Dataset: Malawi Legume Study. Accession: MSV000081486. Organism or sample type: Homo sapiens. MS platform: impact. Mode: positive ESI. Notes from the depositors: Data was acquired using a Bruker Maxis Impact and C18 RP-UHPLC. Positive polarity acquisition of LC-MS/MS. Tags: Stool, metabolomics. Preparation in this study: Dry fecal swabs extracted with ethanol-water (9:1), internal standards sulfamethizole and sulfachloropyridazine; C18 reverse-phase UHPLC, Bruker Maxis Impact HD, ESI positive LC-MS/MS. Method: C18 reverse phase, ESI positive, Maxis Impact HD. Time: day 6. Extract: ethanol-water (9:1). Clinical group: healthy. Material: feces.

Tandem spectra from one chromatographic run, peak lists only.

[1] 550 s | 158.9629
<peaks>
    (85.0264, 5)
    (87.0569, 4)
    (90.9341, 7)
    (90.9559, 19)
    (90.9763, 100)
    (91.0579, 6)
    (91.9847, 11)
    (95.0849, 8)
    (112.0734, 6)
    (113.0652, 7)
    (133.9717, 4)
    (135.9785, 7)
    (158.9636, 6)
</peaks>

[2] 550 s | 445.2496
<peaks>
    (90.9757, 10)
    (101.0715, 9)
    (150.9955, 9)
    (158.9608, 17)
    (174.0546, 11)
    (177.0319, 13)
    (179.0679, 13)
    (184.8809, 18)
    (196.1380, 10)
    (205.1057, 13)
    (226.9545, 19)
    (242.8515, 17)
    (263.9576, 21)
    (275.0134, 10)
    (281.9952, 10)
    (316.9805, 10)
    (443.2363, 15)
    (443.3342, 100)
</peaks>

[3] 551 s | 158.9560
<peaks>
    (90.9767, 100)
    (134.9914, 5)
    (158.9596, 7)
</peaks>

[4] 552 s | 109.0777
<peaks>
    (83.0701, 4)
    (95.2891, 6)
    (109.0753, 100)
</peaks>

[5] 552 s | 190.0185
<peaks>
    (87.9766, 33)
    (104.0051, 50)
    (105.0061, 33)
    (107.0512, 30)
    (108.0523, 30)
    (121.9727, 36)
    (125.0275, 33)
    (130.0215, 26)
    (132.0599, 57)
    (149.0742, 39)
    (149.1021, 51)
    (159.0686, 33)
    (160.1049, 28)
    (162.0512, 26)
    (165.9838, 28)
    (172.0842, 100)
    (173.1042, 34)
    (188.1189, 32)
</peaks>

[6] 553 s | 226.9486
<peaks>
    (90.9770, 100)
    (91.0485, 3)
    (116.9692, 2)
    (153.1647, 4)
    (158.9648, 34)
    (160.9661, 3)
    (161.9635, 5)
    (184.9858, 3)
    (188.0978, 3)
    (189.1131, 3)
    (193.0768, 3)
    (213.1271, 2)
</peaks>

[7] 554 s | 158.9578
<peaks>
    (87.0439, 6)
    (90.9764, 100)
    (100.0880, 4)
</peaks>

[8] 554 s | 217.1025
<peaks>
    (80.9493, 18)
    (90.9775, 6)
    (112.0653, 3)
    (157.0542, 3)
    (159.0520, 3)
    (173.9895, 2)
    (174.0048, 3)
    (174.1118, 3)
    (176.0829, 3)
    (188.0813, 4)
    (197.0967, 3)
    (215.1535, 3)
    (215.2640, 5)
    (217.1046, 100)
</peaks>

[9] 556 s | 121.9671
<peaks>
    (80.9410, 2)
    (83.0607, 2)
    (103.9560, 3)
    (121.9654, 100)
</peaks>

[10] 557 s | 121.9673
<peaks>
    (80.9393, 1)
    (83.0604, 2)
    (121.9652, 100)
</peaks>

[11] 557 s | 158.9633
<peaks>
    (82.0725, 6)
    (90.9766, 100)
    (100.0774, 3)
    (135.9810, 5)
</peaks>

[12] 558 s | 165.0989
<peaks>
    (80.9474, 4)
    (82.0244, 3)
    (83.0613, 8)
    (107.0633, 5)
    (114.8424, 4)
    (119.9742, 2)
    (121.0730, 3)
    (124.0866, 100)
    (125.0840, 14)
    (146.0334, 2)
    (147.0898, 4)
    (148.0862, 15)
    (149.0886, 6)
</peaks>

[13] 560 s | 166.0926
<peaks>
    (80.0536, 2)
    (84.0451, 6)
    (107.0118, 2)
    (107.0617, 5)
    (120.0804, 2)
    (123.0728, 2)
    (124.0445, 2)
    (124.0869, 100)
    (125.0842, 21)
    (148.0842, 13)
    (149.0746, 2)
    (151.0083, 2)
</peaks>

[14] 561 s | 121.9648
<peaks>
    (95.9751, 2)
    (98.9373, 2)
    (108.9329, 1)
    (121.9662, 100)
</peaks>

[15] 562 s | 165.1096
<peaks>
    (83.0619, 10)
    (84.0339, 4)
    (84.0561, 3)
    (95.9811, 5)
    (107.0615, 10)
    (109.0694, 5)
    (110.0850, 5)
    (116.1502, 6)
    (122.0722, 3)
    (123.0817, 3)
    (123.0925, 4)
    (124.0862, 96)
    (125.0844, 10)
    (136.0889, 4)
    (148.0634, 3)
    (148.0861, 22)
    (163.0225, 5)
    (165.1118, 100)
</peaks>

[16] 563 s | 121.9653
<peaks>
    (81.0439, 1)
    (95.0611, 1)
    (98.9472, 1)
    (100.0274, 1)
    (120.0803, 1)
    (121.9656, 100)
</peaks>

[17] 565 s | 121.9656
<peaks>
    (83.0630, 2)
    (95.0625, 4)
    (98.9481, 2)
    (100.9497, 2)
    (103.9533, 5)
    (105.0664, 2)
    (106.0634, 2)
    (121.9658, 100)
</peaks>

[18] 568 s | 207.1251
<peaks>
    (83.0530, 11)
    (90.9754, 7)
    (111.0762, 5)
    (120.0445, 10)
    (121.0762, 13)
    (122.0710, 7)
    (124.0844, 7)
    (137.1118, 11)
    (147.0770, 6)
    (148.0853, 21)
    (150.0489, 9)
    (161.1082, 7)
    (165.0293, 5)
    (165.0707, 5)
    (165.1132, 50)
    (166.0965, 8)
    (189.1109, 8)
    (207.1215, 100)
</peaks>

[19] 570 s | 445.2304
<peaks>
    (83.0834, 3)
    (179.0711, 6)
    (224.1141, 4)
    (258.9045, 3)
    (259.0360, 4)
    (262.1922, 3)
    (263.9573, 8)
    (278.1387, 3)
    (286.1392, 4)
    (313.1806, 3)
    (315.0918, 6)
    (333.1084, 5)
    (343.1709, 3)
    (389.1638, 5)
    (400.2453, 3)
    (443.2362, 8)
    (443.3334, 46)
    (445.2350, 100)
</peaks>

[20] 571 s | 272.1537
<peaks>
    (81.0714, 11)
    (88.9969, 7)
    (125.0774, 7)
    (135.0030, 19)
    (148.0869, 12)
    (173.1051, 5)
    (174.0975, 5)
    (182.1008, 10)
    (189.1112, 6)
    (199.0909, 6)
    (214.1325, 6)
    (215.0663, 6)
    (228.0350, 5)
    (230.1419, 24)
    (231.1207, 22)
    (232.8005, 5)
    (270.2811, 6)
    (272.1529, 100)
</peaks>

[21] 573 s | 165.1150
<peaks>
    (83.0589, 9)
    (84.0434, 5)
    (95.0716, 6)
    (106.0393, 4)
    (107.0638, 6)
    (109.0765, 5)
    (120.0800, 4)
    (121.0547, 3)
    (123.0574, 5)
    (124.0870, 100)
    (125.0803, 28)
    (125.1035, 7)
    (148.0873, 7)
    (149.0385, 3)
    (149.0734, 3)
</peaks>

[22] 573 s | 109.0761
<peaks>
    (108.0797, 27)
    (109.0767, 100)
</peaks>

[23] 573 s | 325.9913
<peaks>
    (86.0951, 10)
    (90.9762, 100)
    (136.0466, 8)
    (143.0700, 9)
    (148.0138, 10)
    (158.9641, 71)
    (172.9908, 10)
    (175.0602, 9)
    (181.0844, 10)
    (190.0259, 12)
    (191.0672, 11)
    (203.0450, 17)
    (213.0427, 9)
    (221.0086, 10)
    (238.0033, 8)
    (268.1577, 12)
    (283.1435, 8)
    (287.1419, 8)
</peaks>

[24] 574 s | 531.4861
<peaks>
    (90.9768, 7)
    (121.1004, 4)
    (158.9647, 11)
    (164.1253, 4)
    (177.1098, 3)
    (195.9690, 4)
    (216.9263, 6)
    (226.9493, 22)
    (280.9523, 4)
    (323.9744, 4)
    (326.8567, 3)
    (338.1055, 4)
    (362.9379, 5)
    (396.8957, 4)
    (414.9519, 4)
    (529.2726, 4)
    (529.3929, 5)
    (531.4860, 100)
</peaks>

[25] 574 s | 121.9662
<peaks>
    (81.0612, 1)
    (82.0536, 1)
    (83.0599, 2)
    (95.0616, 1)
    (100.9475, 1)
    (103.9555, 1)
    (121.9659, 100)
</peaks>

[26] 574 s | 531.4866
<peaks>
    (80.9495, 2)
    (90.9776, 3)
    (125.0949, 2)
    (158.9651, 6)
    (191.0191, 3)
    (195.9724, 3)
    (207.1014, 2)
    (217.1163, 3)
    (226.9525, 10)
    (252.8758, 2)
    (275.0905, 2)
    (284.8146, 2)
    (326.9998, 4)
    (338.1098, 2)
    (377.2632, 2)
    (386.9653, 3)
    (529.3868, 5)
    (531.4865, 100)
</peaks>

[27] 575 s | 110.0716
<peaks>
    (106.0744, 5)
    (110.0708, 100)
</peaks>

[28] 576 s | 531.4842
<peaks>
    (90.9756, 14)
    (143.0129, 7)
    (148.0090, 7)
    (162.0298, 7)
    (198.0249, 7)
    (216.9042, 8)
    (226.9477, 60)
    (247.9849, 7)
    (256.9579, 6)
    (259.0060, 7)
    (263.9567, 7)
    (337.0976, 10)
    (353.7998, 7)
    (362.9262, 9)
    (372.1931, 6)
    (386.9618, 7)
    (529.4228, 8)
    (531.4855, 100)
</peaks>

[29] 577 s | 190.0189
<peaks>
    (87.9748, 34)
    (104.0064, 100)
    (105.0007, 23)
    (122.0181, 62)
    (131.0570, 26)
    (132.0823, 20)
    (146.1002, 23)
    (147.0065, 18)
    (147.0193, 25)
    (147.0525, 35)
    (148.0162, 17)
    (148.0573, 21)
    (150.1033, 35)
    (165.0111, 19)
    (165.9848, 22)
    (172.0874, 33)
    (173.0781, 17)
    (174.1012, 25)
</peaks>

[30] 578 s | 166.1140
<peaks>
    (81.0410, 3)
    (82.0290, 4)
    (83.0622, 3)
    (84.0442, 6)
    (107.0597, 12)
    (109.0763, 4)
    (122.0820, 2)
    (123.0880, 3)
    (124.0373, 3)
    (124.0858, 100)
    (125.0810, 16)
    (137.1060, 3)
    (148.0858, 15)
    (149.0710, 5)
    (150.0717, 3)
    (150.0977, 2)
    (150.1167, 2)
    (151.0090, 3)
</peaks>

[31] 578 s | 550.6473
<peaks>
    (79.0582, 69)
    (80.9465, 80)
    (104.0080, 75)
    (127.0897, 55)
    (132.9827, 55)
    (152.9703, 80)
    (187.0406, 62)
    (191.0194, 56)
    (233.0338, 62)
    (237.1081, 86)
    (279.1183, 100)
    (298.3467, 60)
    (407.8170, 58)
    (423.2341, 71)
    (438.9573, 69)
    (442.0473, 62)
    (548.2358, 64)
    (548.3287, 67)
</peaks>

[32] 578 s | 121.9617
<peaks>
    (103.9542, 2)
    (121.9651, 100)
</peaks>

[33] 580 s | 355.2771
<peaks>
    (80.9445, 6)
    (92.9816, 3)
    (122.0670, 3)
    (124.0493, 4)
    (127.0747, 4)
    (147.0469, 3)
    (192.1214, 3)
    (214.1179, 3)
    (216.9209, 9)
    (224.1068, 4)
    (226.9497, 5)
    (230.1446, 4)
    (241.0624, 4)
    (288.9394, 4)
    (353.0768, 4)
    (353.1901, 15)
    (353.2330, 3)
    (355.2803, 100)
</peaks>

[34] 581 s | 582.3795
<peaks>
    (87.0430, 100)
    (200.1192, 51)
    (217.9499, 34)
    (221.0797, 32)
    (235.9634, 50)
    (249.0336, 42)
    (263.9572, 56)
    (267.1142, 42)
    (317.8745, 59)
    (337.1063, 74)
    (341.2015, 33)
    (368.9486, 39)
    (399.9429, 58)
    (405.1683, 36)
    (419.2654, 45)
    (441.2419, 41)
    (514.8507, 33)
    (559.3405, 33)
</peaks>

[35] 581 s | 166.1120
<peaks>
    (83.0610, 8)
    (84.0446, 4)
    (84.0816, 3)
    (85.0387, 2)
    (91.1034, 2)
    (107.0577, 2)
    (123.0731, 2)
    (123.0908, 3)
    (124.0863, 100)
    (125.0838, 11)
    (126.0830, 4)
    (145.0632, 2)
    (148.0858, 7)
    (149.0777, 5)
    (150.0636, 2)
    (150.9839, 2)
    (151.0148, 2)
    (152.0075, 2)
</peaks>

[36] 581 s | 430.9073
<peaks>
    (90.9740, 39)
    (158.9621, 61)
    (168.0371, 9)
    (211.0073, 9)
    (226.9511, 100)
    (231.1006, 11)
    (265.0130, 9)
    (279.0846, 9)
    (292.9740, 10)
    (295.0091, 10)
    (296.9998, 9)
    (303.0932, 9)
    (365.1344, 19)
    (371.1590, 10)
    (428.3027, 52)
    (429.2463, 41)
    (429.2854, 59)
    (429.3235, 35)
</peaks>

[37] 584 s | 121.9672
<peaks>
    (81.0702, 3)
    (83.0599, 9)
    (103.9548, 4)
    (121.9649, 100)
</peaks>

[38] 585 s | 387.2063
<peaks>
    (87.0387, 12)
    (104.0023, 11)
    (105.0046, 13)
    (123.0440, 20)
    (145.0982, 11)
    (148.0097, 26)
    (168.0355, 18)
    (182.0855, 11)
    (216.9193, 19)
    (227.0863, 18)
    (236.1400, 11)
    (237.1252, 18)
    (269.1351, 11)
    (321.1419, 12)
    (341.1964, 20)
    (342.2073, 13)
    (385.2522, 100)
    (385.2868, 33)
</peaks>

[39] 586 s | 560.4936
<peaks>
    (107.9557, 48)
    (125.1003, 55)
    (168.0399, 39)
    (190.0166, 61)
    (191.0201, 46)
    (226.9443, 81)
    (264.2632, 42)
    (337.1011, 100)
    (365.1338, 62)
    (397.3858, 43)
    (435.9623, 42)
    (447.0146, 38)
    (490.3014, 54)
    (505.1521, 62)
    (515.3116, 45)
    (557.3263, 41)
    (558.5678, 49)
    (558.9318, 52)
</peaks>

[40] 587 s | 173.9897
<peaks>
    (107.9656, 100)
    (113.0683, 51)
    (115.0546, 32)
    (132.0029, 42)
    (158.0762, 35)
    (173.9859, 50)
</peaks>

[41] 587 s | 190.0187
<peaks>
    (87.9361, 37)
    (87.9768, 100)
    (94.0637, 29)
    (104.0070, 100)
    (105.0078, 44)
    (123.0783, 31)
    (131.0625, 43)
    (133.0610, 21)
    (147.0150, 70)
    (147.0537, 20)
    (149.1007, 37)
    (150.0998, 25)
    (172.0898, 25)
    (172.1085, 24)
    (172.9959, 23)
    (187.0844, 21)
</peaks>

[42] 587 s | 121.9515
<peaks>
    (80.9398, 100)
    (95.0597, 86)
    (105.0716, 68)
</peaks>

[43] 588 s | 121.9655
<peaks>
    (98.9493, 1)
    (103.9558, 1)
    (121.9658, 100)
</peaks>

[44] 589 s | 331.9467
<peaks>
    (80.9480, 8)
    (124.0873, 17)
    (149.0591, 100)
    (150.0610, 15)
    (151.9790, 9)
    (175.0681, 8)
    (189.1101, 8)
    (190.0227, 9)
    (195.9677, 24)
    (207.1171, 7)
    (230.0164, 7)
    (271.0299, 8)
    (272.1055, 8)
    (329.1441, 9)
    (330.1437, 11)
    (330.1719, 20)
    (330.2214, 7)
    (330.2531, 10)
</peaks>

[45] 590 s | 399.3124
<peaks>
    (132.9881, 2)
    (147.1063, 3)
    (162.9931, 2)
    (220.0866, 2)
    (233.0238, 9)
    (255.1259, 2)
    (261.0576, 2)
    (329.1671, 6)
    (331.1200, 2)
    (354.2165, 3)
    (361.2459, 2)
    (382.2282, 3)
    (388.4284, 4)
    (397.1351, 2)
    (397.1972, 2)
    (397.2394, 3)
    (397.3118, 5)
    (399.3067, 100)
</peaks>

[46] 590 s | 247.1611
<peaks>
    (85.0297, 3)
    (107.0587, 5)
    (124.0865, 100)
    (125.0867, 13)
    (135.0765, 4)
    (148.0853, 12)
    (160.0812, 4)
    (165.1257, 5)
    (177.0973, 3)
    (187.1225, 5)
    (188.0653, 3)
    (188.1185, 4)
    (189.0796, 4)
    (190.0255, 3)
    (205.1216, 3)
    (206.1071, 5)
    (206.1380, 8)
    (230.1365, 3)
</peaks>

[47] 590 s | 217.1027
<peaks>
    (80.9478, 22)
    (82.9439, 3)
    (134.0675, 2)
    (158.0647, 6)
    (158.0981, 2)
    (158.9638, 2)
    (160.0843, 3)
    (173.1067, 2)
    (174.1018, 3)
    (176.1136, 4)
    (190.1042, 3)
    (217.1041, 100)
</peaks>

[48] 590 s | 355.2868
<peaks>
    (90.9760, 86)
    (162.0625, 45)
    (170.0255, 38)
    (179.0726, 38)
    (181.0864, 36)
    (190.1280, 42)
    (193.0806, 45)
    (205.0499, 45)
    (211.0914, 34)
    (218.9207, 50)
    (219.0651, 38)
    (219.0894, 34)
    (231.0961, 42)
    (254.1548, 41)
    (271.1717, 42)
    (311.1626, 36)
    (353.1611, 50)
    (353.1975, 100)
</peaks>

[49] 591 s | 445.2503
<peaks>
    (90.9740, 11)
    (123.0451, 11)
    (170.0327, 11)
    (177.0311, 9)
    (179.0669, 21)
    (195.9681, 30)
    (226.9621, 11)
    (242.9255, 8)
    (263.9616, 12)
    (329.0977, 8)
    (331.9460, 9)
    (371.1675, 9)
    (389.1612, 26)
    (399.2382, 19)
    (402.9903, 10)
    (443.2364, 28)
    (443.3310, 100)
    (443.3908, 10)
</peaks>

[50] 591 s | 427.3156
<peaks>
    (90.9769, 80)
    (148.0058, 25)
    (158.9623, 42)
    (162.9998, 46)
    (181.0859, 25)
    (183.0559, 25)
    (222.0701, 45)
    (226.9505, 100)
    (235.0581, 32)
    (268.1113, 28)
    (281.9777, 33)
    (289.0603, 25)
    (328.1523, 23)
    (344.0861, 32)
    (357.0114, 27)
    (367.1760, 23)
    (419.1354, 23)
    (425.2150, 77)
</peaks>

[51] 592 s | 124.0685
<peaks>
    (83.0603, 100)
    (107.0616, 30)
</peaks>

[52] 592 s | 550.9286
<peaks>
    (90.9775, 37)
    (97.0609, 39)
    (191.0174, 42)
    (216.9234, 54)
    (229.1376, 45)
    (253.9275, 40)
    (261.1837, 48)
    (281.1266, 37)
    (296.1136, 58)
    (298.3504, 46)
    (337.1015, 100)
    (355.1993, 48)
    (359.1713, 48)
    (365.1564, 43)
    (475.6714, 45)
    (499.0627, 43)
    (501.8913, 54)
    (531.3561, 49)
</peaks>

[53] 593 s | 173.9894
<peaks>
    (105.9929, 100)
    (131.0755, 45)
</peaks>

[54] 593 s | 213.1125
<peaks>
    (129.0401, 9)
    (130.1204, 7)
    (153.0072, 13)
    (153.0938, 8)
    (154.1011, 7)
    (156.9766, 8)
    (161.0886, 11)
    (172.0896, 5)
    (174.0691, 14)
    (175.1108, 7)
    (191.9903, 7)
    (199.1174, 6)
    (213.1116, 100)
</peaks>

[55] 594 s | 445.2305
<peaks>
    (90.9779, 4)
    (130.1678, 5)
    (158.9690, 5)
    (181.1192, 4)
    (184.8939, 5)
    (195.9704, 4)
    (198.1800, 4)
    (263.9628, 5)
    (315.0982, 4)
    (331.9434, 5)
    (353.0569, 5)
    (399.2339, 6)
    (441.3698, 5)
    (442.3654, 4)
    (443.2117, 6)
    (443.2454, 5)
    (443.3322, 56)
    (445.2364, 100)
</peaks>

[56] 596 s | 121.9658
<peaks>
    (103.9536, 3)
    (108.9205, 2)
    (121.9653, 100)
</peaks>

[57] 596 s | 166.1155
<peaks>
    (80.9489, 3)
    (81.0431, 3)
    (83.0600, 11)
    (84.0425, 10)
    (107.0587, 3)
    (108.0079, 3)
    (110.9977, 3)
    (122.0954, 2)
    (124.0867, 100)
    (125.0818, 22)
    (125.1087, 3)
    (126.0813, 3)
    (132.0663, 2)
    (148.0940, 4)
    (149.0721, 2)
    (149.8490, 4)
    (151.0523, 2)
    (164.1165, 2)
</peaks>

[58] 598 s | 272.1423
<peaks>
    (113.1019, 8)
    (125.0883, 8)
    (135.0029, 63)
    (149.0703, 12)
    (170.0347, 13)
    (176.1163, 14)
    (198.1072, 8)
    (203.0699, 9)
    (204.9834, 7)
    (215.0009, 9)
    (215.0928, 8)
    (227.1266, 8)
    (230.1417, 100)
    (231.1259, 17)
    (231.1540, 18)
    (249.8121, 10)
    (270.2779, 33)
    (270.3121, 8)
</peaks>

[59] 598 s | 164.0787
<peaks>
    (83.0620, 14)
    (90.9799, 8)
    (104.0439, 6)
    (105.0304, 10)
    (107.0539, 8)
    (119.9753, 9)
    (123.0956, 23)
    (124.0861, 100)
    (125.0833, 21)
    (132.0651, 5)
    (136.0834, 14)
    (137.1065, 14)
    (147.0938, 12)
    (148.0865, 64)
    (149.1013, 12)
    (164.0751, 21)
</peaks>

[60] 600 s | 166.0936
<peaks>
    (83.0619, 2)
    (84.0445, 3)
    (84.0806, 1)
    (85.0763, 1)
    (97.0772, 2)
    (107.0571, 3)
    (109.0345, 2)
    (109.0772, 2)
    (124.0445, 3)
    (124.0863, 80)
    (125.0676, 4)
    (125.0889, 9)
    (126.0962, 1)
    (147.0447, 2)
    (148.0845, 11)
    (149.0833, 6)
    (150.0743, 2)
    (166.0975, 100)
</peaks>

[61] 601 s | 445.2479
<peaks>
    (83.0859, 10)
    (90.9765, 23)
    (104.0088, 13)
    (132.9929, 13)
    (168.0390, 9)
    (257.0869, 10)
    (259.0305, 11)
    (316.0956, 18)
    (319.9812, 8)
    (331.9420, 23)
    (333.1075, 24)
    (366.4166, 10)
    (389.1683, 17)
    (399.2289, 23)
    (429.4459, 14)
    (442.3962, 11)
    (443.2400, 15)
    (443.3294, 100)
</peaks>

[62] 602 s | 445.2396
<peaks>
    (101.0696, 5)
    (112.8722, 4)
    (137.0616, 4)
    (179.0670, 7)
    (195.9688, 4)
    (259.0316, 7)
    (263.9611, 4)
    (304.9814, 4)
    (315.0932, 4)
    (331.9417, 6)
    (333.1065, 4)
    (379.0782, 3)
    (389.1655, 4)
    (399.2371, 7)
    (400.2385, 5)
    (443.1971, 5)
    (443.3347, 41)
    (445.2368, 100)
</peaks>

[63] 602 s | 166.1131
<peaks>
    (83.0576, 5)
    (84.0761, 1)
    (85.0514, 2)
    (86.0643, 2)
    (107.0591, 4)
    (108.0613, 2)
    (119.0764, 2)
    (122.0749, 2)
    (124.0855, 100)
    (125.0820, 19)
    (126.0742, 4)
    (137.1071, 2)
    (148.0878, 14)
    (149.0845, 4)
</peaks>

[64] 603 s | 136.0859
<peaks>
    (81.0450, 6)
    (109.0756, 19)
    (119.0612, 7)
    (136.0863, 100)
</peaks>

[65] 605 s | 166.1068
<peaks>
    (80.9466, 2)
    (83.0595, 4)
    (84.0455, 6)
    (84.0776, 2)
    (107.0609, 6)
    (108.0632, 2)
    (120.0795, 5)
    (123.0867, 3)
    (124.0461, 2)
    (124.0869, 100)
    (125.0813, 14)
    (128.0331, 3)
    (138.0970, 3)
    (147.0913, 2)
    (148.0879, 12)
    (149.0863, 4)
    (150.0525, 3)
    (164.1100, 3)
</peaks>

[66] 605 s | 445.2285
<peaks>
    (107.9665, 7)
    (152.9641, 13)
    (179.0650, 7)
    (213.9866, 7)
    (226.9536, 11)
    (259.0355, 7)
    (260.0355, 9)
    (263.9582, 7)
    (331.9418, 18)
    (371.1496, 7)
    (377.0486, 7)
    (389.1719, 7)
    (399.2429, 10)
    (400.2430, 9)
    (443.2384, 9)
    (443.3339, 43)
    (443.7208, 7)
    (445.2333, 100)
</peaks>

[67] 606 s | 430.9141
<peaks>
    (90.9762, 22)
    (146.0699, 5)
    (158.9659, 23)
    (159.0901, 5)
    (162.9972, 7)
    (168.0388, 6)
    (174.0928, 5)
    (226.9517, 100)
    (257.8505, 5)
    (287.0216, 5)
    (294.9402, 9)
    (298.9702, 5)
    (365.1346, 22)
    (366.1374, 5)
    (393.2607, 5)
    (428.3076, 19)
    (429.2295, 7)
    (429.3064, 25)
</peaks>

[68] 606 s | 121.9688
<peaks>
    (94.0489, 1)
    (98.9478, 4)
    (121.9659, 100)
</peaks>

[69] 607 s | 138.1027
<peaks>
    (80.9493, 4)
    (97.0797, 4)
    (111.0458, 4)
    (120.0411, 3)
    (121.0661, 5)
    (138.1010, 100)
</peaks>

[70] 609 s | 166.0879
<peaks>
    (77.0778, 2)
    (83.0593, 3)
    (107.0575, 7)
    (108.0612, 4)
    (109.0016, 2)
    (109.0475, 3)
    (109.0614, 2)
    (121.0667, 2)
    (123.0593, 2)
    (124.0861, 100)
    (125.0816, 12)
    (139.1235, 3)
    (140.0905, 2)
    (148.0870, 12)
    (149.0878, 7)
    (150.0612, 1)
    (151.8575, 3)
</peaks>

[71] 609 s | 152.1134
<peaks>
    (82.9450, 6)
    (95.0633, 6)
    (111.0647, 8)
    (111.0914, 9)
    (135.0523, 11)
    (152.1171, 100)
</peaks>

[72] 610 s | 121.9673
<peaks>
    (82.0642, 2)
    (107.0573, 1)
    (121.9658, 100)
</peaks>

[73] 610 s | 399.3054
<peaks>
    (105.0387, 4)
    (175.0979, 3)
    (190.9032, 3)
    (193.0929, 7)
    (207.1038, 3)
    (226.9451, 3)
    (232.0522, 3)
    (232.1498, 3)
    (253.1455, 3)
    (272.9712, 4)
    (290.1678, 2)
    (305.1375, 3)
    (337.1348, 2)
    (397.1789, 4)
    (397.2140, 3)
    (397.2884, 6)
    (397.3242, 3)
    (399.3067, 100)
</peaks>

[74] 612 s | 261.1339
<peaks>
    (90.9778, 98)
    (126.0039, 59)
    (126.0270, 100)
    (134.0942, 73)
    (149.0813, 68)
    (149.1069, 55)
    (158.9624, 89)
    (161.0946, 45)
    (194.1075, 55)
    (204.1026, 68)
    (215.0772, 41)
    (219.0008, 68)
    (244.1438, 57)
    (245.1563, 45)
    (246.9059, 39)
    (259.1205, 39)
    (259.1397, 43)
</peaks>
